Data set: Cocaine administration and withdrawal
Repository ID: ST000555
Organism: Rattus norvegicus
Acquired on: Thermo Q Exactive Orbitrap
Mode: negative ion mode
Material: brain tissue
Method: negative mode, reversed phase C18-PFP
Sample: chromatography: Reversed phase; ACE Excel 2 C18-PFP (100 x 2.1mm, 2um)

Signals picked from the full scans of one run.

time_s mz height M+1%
130 796.9 2.7e4 41
130 598.1 2.4e4 -
130 392.1 1.6e4 22
130 587.2 1.4e4 -
130 588.0 1.2e4 -
130 657.5 1.1e4 -
130 455.2 1.0e4 -
130 812.1 8.8e3 32
130 922.0 7.2e3 -
130 720.2 6.8e3 -
130 395.2 4.1e4 -
130 396.2 2.9e4 -
130 254.1 2.4e4 -
130 721.4 1.8e4 -
130 626.8 1.7e4 -
130 727.0 1.6e4 -
130 315.1 9.5e3 -
130 879.3 8.5e3 -
130 805.4 7.7e3 -
130 691.8 7.5e3 63
130 657.8 6.8e3 48
131 859.3 3.9e4 -
131 647.5 3.3e4 -
131 253.1 3.2e4 -
131 596.3 1.8e4 34
131 438.3 1.3e4 -
131 726.2 1.1e4 -
131 664.3 1.1e4 50
131 335.3 1.0e4 -
131 485.3 9.6e3 -
131 760.8 9.4e3 69
131 604.9 9.3e3 35
131 473.2 9.2e3 -
131 316.3 8.4e3 -
131 856.1 7.7e3 -
131 520.4 7.7e3 -
131 881.4 7.7e3 -
131 680.2 7.5e3 54
131 151.1 7.4e3 -
131 933.3 7.2e3 37
131 578.2 6.5e3 -
131 889.0 6.3e3 -
131 828.3 5.9e3 -
131 682.0 5.7e3 -
131 644.4 3.1e4 -
131 206.2 2.7e4 -
131 435.3 1.6e4 -
131 275.1 1.6e4 -
131 559.4 1.1e4 -
131 235.2 1.1e4 -
131 314.1 1.0e4 -
131 854.4 1.0e4 52
131 306.2 9.7e3 -
131 690.2 9.3e3 -
131 474.4 7.7e3 -
131 302.2 7.1e3 -
131 858.0 7.1e3 -
131 873.0 6.7e3 -
131 521.3 6.3e3 -
131 422.3 6.0e3 -
131 638.3 4.3e4 -
131 551.3 3.6e4 38
131 639.3 3.4e4 62
131 434.3 3.3e4 -
131 705.9 2.3e4 17
131 340.1 2.0e4 30
131 864.3 1.7e4 46
131 570.9 1.5e4 -
131 339.2 1.2e4 -
131 312.2 9.5e3 -
131 582.9 8.7e3 -
131 548.3 8.7e3 -
131 869.4 8.6e3 -
131 528.2 7.7e3 -
131 963.0 7.6e3 -
131 886.3 6.8e3 -
131 376.2 6.7e3 -
131 801.3 6.4e3 -
131 116.1 6.4e3 -
131 666.3 6.0e3 -
131 850.0 5.9e3 -
131 591.3 5.8e3 -
132 844.2 2.9e4 36
132 637.4 1.3e4 -
132 866.4 1.2e4 42
132 324.2 1.1e4 -
132 349.2 1.0e4 -
132 862.1 9.3e3 61
132 656.1 8.6e3 -
132 523.5 7.1e3 -
132 162.1 7.0e3 -
132 303.2 6.7e3 -
132 529.2 6.6e3 -
132 818.8 6.5e3 -
132 450.2 6.2e3 -
132 754.2 5.9e3 -
132 980.9 5.6e3 88
132 301.1 2.6e4 -
132 926.3 1.9e4 -
132 630.6 1.9e4 -
132 172.1 1.8e4 -
132 281.2 1.5e4 -
132 519.2 1.3e4 -
132 505.0 1.3e4 24
132 836.2 1.2e4 -
132 350.3 1.0e4 -
132 336.2 8.9e3 -
132 374.2 8.2e3 -
132 568.2 8.2e3 -
132 883.4 6.0e3 -
132 469.1 5.9e3 -
132 386.2 5.7e3 -
132 820.2 5.7e3 -
133 445.1 4.1e4 28
133 458.1 3.4e4 22
133 258.1 3.3e4 21
133 420.2 3.1e4 23
133 330.1 2.2e4 15
133 178.1 2.1e4 -
133 860.3 1.6e4 45
133 724.1 1.6e4 42
133 464.1 1.4e4 39
133 653.2 9.6e3 -
133 328.2 7.6e3 -
133 998.1 7.1e3 -
133 527.2 6.8e3 -
133 925.4 6.7e3 -
133 263.0 6.7e3 -
133 927.7 6.7e3 -
133 534.1 6.6e3 -
133 239.0 5.9e3 -
133 948.2 5.7e3 90
133 260.2 3.4e4 24
133 276.1 8.8e3 -
133 954.2 8.6e3 -
133 877.2 6.5e3 -
133 869.1 6.2e3 -
133 287.1 6.1e3 -
134 288.2 8.4e3 -
134 660.2 5.6e3 63
134 297.1 3.1e4 -
134 654.0 2.0e4 53
135 712.9 3.6e4 58
135 461.2 7.1e3 45
135 737.2 6.2e3 -
136 396.2 1.1e4 -
136 227.1 6.5e3 -
136 373.2 2.1e4 -
136 717.1 6.8e3 -
136 455.1 2.0e4 29
136 367.1 1.2e4 -
136 380.2 7.3e3 -
136 398.2 6.8e3 -
137 282.2 1.7e4 -
137 608.0 1.6e4 23
137 701.4 9.9e3 -
137 352.2 9.6e3 -
137 271.1 8.5e3 -
137 411.2 7.2e3 -
137 499.0 3.5e4 24
137 172.1 3.0e4 20
137 521.2 7.0e3 -
138 423.2 4.1e4 21
138 784.2 2.1e4 35
138 192.0 1.5e4 -
138 450.3 1.2e4 26
138 806.4 9.1e3 -
138 332.3 6.7e3 -
139 384.2 1.2e4 -
139 818.1 1.2e4 -
139 269.1 8.9e3 -
139 389.0 2.7e4 36
139 397.3 9.0e3 -
139 816.4 7.4e3 49
139 929.3 6.7e3 -
139 329.2 6.6e3 -
140 416.1 9.1e3 -
140 506.2 6.6e3 -
140 346.1 6.4e3 -
140 299.0 1.3e4 17
140 417.2 8.2e3 -
140 550.3 6.3e3 -
140 328.2 5.6e3 -
141 358.1 1.5e4 -
141 398.2 1.2e4 -
141 253.2 1.1e4 -
141 376.2 7.7e3 -
141 696.4 6.4e3 -
141 717.1 6.1e3 -
141 244.1 5.9e3 -
141 258.1 2.8e4 14
141 233.1 8.3e3 -
141 388.1 7.2e3 -
142 149.0 7.8e3 -
142 393.2 6.3e3 -
142 373.1 1.6e4 -
142 667.4 7.4e3 47
142 972.1 6.8e3 63
142 221.2 5.6e3 -
143 248.0 1.9e4 -
143 468.2 6.4e3 -
143 326.1 2.6e4 -
143 272.1 9.4e3 -
143 330.2 8.8e3 -
143 204.1 7.3e3 -
143 802.6 7.1e3 -
144 325.1 1.6e4 -
144 310.1 1.1e4 -
144 484.1 9.8e3 -
144 801.9 8.3e3 -
144 801.2 7.3e3 -
144 813.1 6.8e3 -
144 492.2 6.1e3 -
144 383.3 9.9e3 -
144 466.1 8.8e3 42
144 572.2 6.8e3 -
145 458.2 1.3e4 -
145 354.2 1.0e4 -
145 729.1 8.5e3 54
145 852.2 8.1e3 -
145 851.3 6.7e3 -
146 530.3 7.0e3 -
146 260.2 3.2e4 -
146 370.2 9.2e3 32
146 463.2 8.3e3 -
146 792.4 6.0e3 -
147 322.1 1.7e4 24
147 314.2 1.3e4 -
147 327.2 1.1e4 -
147 373.1 9.6e3 -
147 919.7 9.1e3 -
147 580.2 1.1e4 35
147 315.2 5.6e3 29
148 192.1 3.5e4 21
148 523.1 1.6e4 25
148 486.1 1.0e4 36
148 283.2 6.9e3 -
148 449.2 6.8e3 -
148 279.2 5.8e3 -
148 485.3 5.7e3 -
148 549.2 8.6e3 -
148 468.1 6.5e3 -
149 275.1 2.0e4 -
149 222.1 2.6e4 -
149 446.1 1.5e4 32
149 227.1 9.5e3 -
149 206.1 1.1e4 -
149 297.1 1.0e4 -
149 657.3 8.3e3 -
150 417.3 8.2e3 -
150 351.2 7.3e3 36
150 658.1 7.0e3 -
150 913.0 7.1e3 -
150 405.1 7.1e3 -
150 885.1 5.9e3 -
151 380.1 2.3e4 24
151 913.5 6.4e3 -
151 450.3 1.7e4 -
151 884.6 1.7e4 -
151 923.6 6.0e3 -
151 912.3 5.9e3 -
152 245.1 1.8e4 -
152 954.3 1.4e4 -
152 856.5 9.1e3 40
152 898.3 6.0e3 -
152 822.3 5.8e3 -
152 976.4 5.7e3 43
152 748.4 8.5e3 63
152 284.2 5.6e3 -
153 549.2 7.7e3 -
153 221.0 2.0e4 -
153 126.1 1.8e4 -
153 661.4 6.1e3 -
153 578.2 5.7e3 -
154 571.2 6.2e3 -
154 144.0 1.8e4 -
154 214.1 1.3e4 -
154 750.7 7.2e3 -
154 145.0 5.9e3 -
155 389.2 2.0e4 -
155 427.2 6.0e3 -
155 668.3 5.6e3 -
155 576.2 1.3e4 52
155 566.4 1.1e4 33
155 309.1 4.0e4 20
155 302.1 1.7e4 20
155 215.1 1.1e4 26
155 259.1 8.5e3 -
155 372.1 7.0e3 -
156 373.2 1.0e4 -
156 512.1 8.7e3 -
156 265.1 5.6e3 -
156 454.0 1.1e4 -
156 478.2 9.0e3 31
156 840.2 7.4e3 -
156 873.2 7.0e3 78
156 534.2 6.5e3 -
157 829.0 2.7e4 46
157 436.2 2.0e4 30
157 206.6 9.4e3 -
157 500.3 6.1e3 -
157 851.3 1.5e4 67
157 858.2 9.3e3 -
157 453.3 7.1e3 -
158 271.2 1.7e4 23
158 214.2 7.9e3 -
158 803.8 1.6e4 34
158 826.1 1.1e4 57
158 774.5 1.0e4 20
159 755.1 3.9e4 25
159 275.2 3.0e4 15
159 194.1 2.6e4 14
159 288.2 2.5e4 13
159 411.2 1.3e4 -
159 677.4 8.3e3 40
159 801.2 8.2e3 52
159 808.3 6.3e3 -
159 797.1 6.9e3 -
160 123.1 7.5e3 -
160 819.5 1.4e4 52
160 842.9 7.6e3 -
160 939.2 5.7e3 -
161 342.2 6.4e3 -
161 841.4 5.8e3 -
161 444.1 6.5e3 -
161 861.8 5.6e3 -
162 562.3 7.2e3 47
163 423.2 2.1e4 -
163 271.2 1.6e4 -
163 286.2 1.1e4 -
163 951.2 6.7e3 -
163 952.1 6.7e3 61
163 916.6 1.4e4 36
163 965.1 8.8e3 -
163 373.2 7.8e3 25
163 571.4 7.8e3 -
164 471.3 1.2e4 30
164 222.7 1.1e4 -
164 522.1 6.4e3 -
164 847.1 6.3e3 -
164 293.1 5.6e3 -
164 860.2 9.7e3 68
164 859.3 9.6e3 -
164 842.3 6.2e3 71
164 828.9 3.2e4 41
164 800.9 2.9e4 -
164 355.2 9.1e3 -
164 206.8 8.9e3 -
164 439.5 8.3e3 -
164 814.2 7.8e3 -
164 371.2 6.9e3 -
164 874.3 6.0e3 -
164 800.2 5.8e3 -
164 512.0 5.6e3 -
165 436.1 2.2e4 30
165 851.1 1.6e4 64
165 838.1 1.4e4 56
165 655.4 1.2e4 32
165 588.0 7.1e3 53
165 951.8 6.5e3 68
165 624.1 6.3e3 -
165 828.5 5.8e3 -
165 476.1 5.8e3 -
165 304.2 5.7e3 -
166 378.1 3.5e4 27
166 781.1 2.0e4 27
166 712.2 1.6e4 -
166 467.2 1.1e4 -
166 242.2 1.1e4 -
166 474.4 9.4e3 -
166 334.1 6.4e3 -
166 380.2 3.5e4 25
166 780.6 2.6e4 -
166 520.2 1.6e4 -
166 498.0 9.5e3 51
166 778.8 6.7e3 -
166 760.5 5.7e3 -
167 823.2 2.8e4 50
167 230.2 1.4e4 19
167 845.1 1.0e4 84
167 867.2 8.0e3 -
167 462.2 8.0e3 -
167 631.3 6.9e3 50
167 359.2 6.8e3 -
167 363.2 5.8e3 -
168 969.1 8.3e3 59
168 305.1 1.1e4 28
168 323.2 7.3e3 -
168 370.1 7.0e3 -
168 792.4 6.8e3 70
169 389.2 8.4e3 -
169 842.1 7.7e3 37
169 861.2 6.5e3 79
169 410.3 1.3e4 35
169 736.2 9.6e3 50
169 413.4 8.9e3 -
169 781.2 5.6e3 -
170 265.1 9.2e3 -
170 379.2 1.9e4 -
170 763.7 6.3e3 -
